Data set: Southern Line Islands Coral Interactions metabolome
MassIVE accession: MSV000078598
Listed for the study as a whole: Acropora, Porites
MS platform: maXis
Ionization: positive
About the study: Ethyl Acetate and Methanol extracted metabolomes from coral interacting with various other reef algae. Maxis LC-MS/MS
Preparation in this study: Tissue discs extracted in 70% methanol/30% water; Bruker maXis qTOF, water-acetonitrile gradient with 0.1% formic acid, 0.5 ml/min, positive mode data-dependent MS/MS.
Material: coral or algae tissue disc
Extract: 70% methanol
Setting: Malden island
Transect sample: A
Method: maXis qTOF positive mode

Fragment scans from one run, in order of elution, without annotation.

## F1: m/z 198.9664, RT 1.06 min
106.9953: 61 / 116.9314: 41 / 118.9350: 47 / 120.9404: 35 / 122.9463: 53 / 134.9407: 28 / 136.9434: 41 / 138.9532: 73 / 140.9490: 45 / 146.9683: 30 / 155.0834: 31 / 156.9677: 53 / 157.9770: 39 / 158.9743: 48 / 170.0731: 14 / 174.9717: 100 / 175.9735: 53 / 176.9735: 43 / 178.1060: 16 / 192.9902: 42 / 194.9056: 44

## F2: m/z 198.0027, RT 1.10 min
55.0370: 40 / 106.9918: 46 / 116.9734: 48 / 117.0586: 49 / 120.9709: 45 / 121.0256: 42 / 121.9426: 44 / 122.9513: 42 / 123.0573: 29 / 134.9497: 40 / 135.0977: 10 / 137.0667: 49 / 138.9579: 80 / 139.9502: 46 / 140.1056: 11 / 140.9598: 100 / 148.9630: 39 / 150.9592: 38 / 156.9602: 60 / 170.9278: 37 / 174.9684: 88 / 176.9737: 34 / 176.9830: 35 / 184.9409: 10 / 194.9108: 59 / 195.0025: 21

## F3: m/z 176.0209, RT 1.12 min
88.9487: 38 / 88.9768: 25 / 99.0669: 13 / 100.9538: 34 / 103.0504: 29 / 106.9931: 29 / 115.9518: 40 / 116.9764: 46 / 117.9342: 44 / 120.9534: 36 / 122.9492: 66 / 126.9673: 31 / 134.9359: 42 / 138.9535: 63 / 140.0021: 28 / 140.9586: 27 / 141.9578: 34 / 150.9544: 30 / 156.9599: 100 / 157.9643: 41 / 158.1971: 16

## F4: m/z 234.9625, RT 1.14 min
103.0525: 63 / 111.0873: 76 / 115.9615: 69 / 116.9743: 84 / 127.9785: 19 / 134.0956: 66 / 136.9106: 68 / 136.9269: 77 / 139.9196: 76 / 147.0791: 82 / 154.9322: 56 / 156.9753: 61 / 162.9385: 52 / 164.0762: 81 / 165.9016: 23 / 166.0913: 65 / 166.9569: 53 / 174.9667: 77 / 175.1194: 74 / 176.9574: 65 / 178.9355: 82 / 182.9744: 68 / 183.9138: 81 / 184.9816: 19 / 191.1033: 47 / 195.9154: 52 / 196.9140: 66 / 198.9281: 81 / 199.9307: 79 / 216.9452: 63 / 218.9396: 71 / 232.9426: 100

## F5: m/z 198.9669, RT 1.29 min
91.0522: 30 / 101.0479: 13 / 101.9462: 26 / 116.9313: 45 / 118.0142: 4 / 120.9491: 69 / 122.9713: 30 / 124.9969: 26 / 134.9383: 36 / 138.9531: 100 / 138.9819: 26 / 139.9527: 33 / 140.9552: 36 / 141.9565: 26 / 144.0463: 29 / 151.1306: 25 / 156.9621: 90 / 158.8512: 12 / 158.9691: 60 / 165.9016: 26 / 174.9742: 98 / 176.9826: 28 / 177.9757: 27 / 187.9462: 17 / 192.9845: 46

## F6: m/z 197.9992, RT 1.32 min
100.9501: 11 / 105.0668: 17 / 106.9851: 11 / 116.9767: 17 / 118.9221: 17 / 118.9634: 11 / 119.1067: 4 / 120.9520: 19 / 121.9539: 9 / 122.9464: 20 / 129.0166: 17 / 136.9785: 16 / 138.0825: 6 / 138.9503: 100 / 139.9623: 21 / 140.9477: 18 / 143.0616: 16 / 153.9751: 20 / 154.9721: 24 / 156.9676: 22 / 157.9636: 20 / 174.9690: 27 / 174.9883: 21 / 176.9711: 26 / 182.9707: 20

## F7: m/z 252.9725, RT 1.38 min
100.0621: 18 / 101.9504: 22 / 111.0456: 26 / 124.0576: 24 / 128.8923: 17 / 135.1143: 19 / 140.0660: 16 / 183.9088: 18 / 183.9304: 16 / 184.9603: 16 / 185.8981: 27 / 187.9253: 4 / 198.9292: 42 / 200.9164: 16 / 200.9456: 22 / 208.1502: 29 / 209.0960: 14 / 209.9286: 29 / 216.9369: 52 / 217.9337: 16 / 218.9519: 17 / 232.8762: 28 / 234.9528: 100 / 235.9572: 19 / 236.9566: 21

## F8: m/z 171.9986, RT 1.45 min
98.9619: 7 / 110.0096: 21 / 116.9286: 21 / 135.9412: 36 / 138.9523: 100 / 155.9793: 25 / 156.9603: 21

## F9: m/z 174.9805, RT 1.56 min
116.9268: 26 / 116.9763: 21 / 118.9244: 25 / 120.9545: 27 / 122.9457: 44 / 124.9745: 23 / 130.0674: 30 / 138.9512: 100 / 139.9501: 8 / 140.9539: 20 / 146.0717: 24 / 154.9939: 19 / 156.9646: 57 / 157.9617: 23 / 158.9651: 37

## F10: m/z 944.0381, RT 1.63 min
377.2335: 11 / 588.9947: 78 / 683.9692: 67 / 699.6377: 33 / 733.1767: 100 / 733.7804: 56 / 774.5973: 51 / 802.3621: 47 / 803.4055: 60 / 808.9155: 56 / 844.5095: 56 / 885.7147: 40 / 901.7685: 11 / 925.6290: 42 / 942.1979: 22

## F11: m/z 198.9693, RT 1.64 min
54.9899: 29 / 101.9503: 49 / 106.9891: 33 / 110.0097: 32 / 116.1149: 45 / 116.9357: 47 / 116.9787: 48 / 117.9343: 32 / 120.9536: 51 / 134.9430: 43 / 138.9500: 52 / 138.9591: 100 / 140.9552: 34 / 141.9495: 34 / 143.0020: 35 / 154.9967: 44 / 156.9590: 93 / 157.9670: 14 / 168.9588: 47 / 169.0752: 11 / 174.9726: 69 / 175.0143: 19 / 175.0354: 16 / 176.9683: 38 / 192.9654: 30

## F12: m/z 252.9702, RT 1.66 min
81.0278: 24 / 82.9652: 13 / 93.0765: 25 / 119.0848: 24 / 120.0795: 29 / 122.9670: 22 / 123.0773: 13 / 129.0052: 36 / 158.9441: 18 / 159.1173: 19 / 164.9264: 14 / 165.9017: 22 / 167.8326: 22 / 171.9262: 11 / 176.9364: 23 / 177.1218: 25 / 179.9221: 18 / 181.9139: 17 / 195.9128: 22 / 196.9194: 23 / 198.9321: 100 / 199.9222: 17 / 200.9261: 28 / 201.9397: 11 / 207.0630: 6 / 214.9499: 13 / 216.9386: 47 / 217.9338: 6 / 218.9310: 26 / 222.9456: 27 / 234.9185: 31 / 234.9530: 67 / 236.9492: 18 / 241.1243: 32 / 247.0543: 21
